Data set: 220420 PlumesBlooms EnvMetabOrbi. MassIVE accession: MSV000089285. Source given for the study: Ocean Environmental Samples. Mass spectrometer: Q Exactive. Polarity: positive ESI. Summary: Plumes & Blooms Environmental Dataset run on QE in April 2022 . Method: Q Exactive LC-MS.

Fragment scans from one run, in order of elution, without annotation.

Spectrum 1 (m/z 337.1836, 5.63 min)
strong (>30%): 337.1849
medium (5-30%): 105.0700 107.0855 119.0857 129.0369 143.0856 145.1014 159.1169 171.1170 213.1276 273.1503 295.1734 301.1454 319.1572

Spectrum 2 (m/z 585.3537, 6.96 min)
strong (>30%): 585.3564
medium (5-30%): 93.0702 95.0493 95.0856 105.0702 107.0858 109.0649 119.0860 121.0649 133.0649 133.1013 318.2443 485.3395 553.3320

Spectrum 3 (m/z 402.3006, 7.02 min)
strong (>30%): 402.3034
medium (5-30%): 123.0805 127.0755 229.1231 275.1292 289.1451 303.1242 307.1558 317.1399 321.1720 335.1505 349.1665 353.1614 367.1768

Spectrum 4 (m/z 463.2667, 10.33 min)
strong (>30%): 463.2654
medium (5-30%): 81.0701 93.0701 95.0493 95.0857 107.0857 109.0651 109.1014 119.0856 121.1013 123.0805 133.1014 145.1012 149.0964
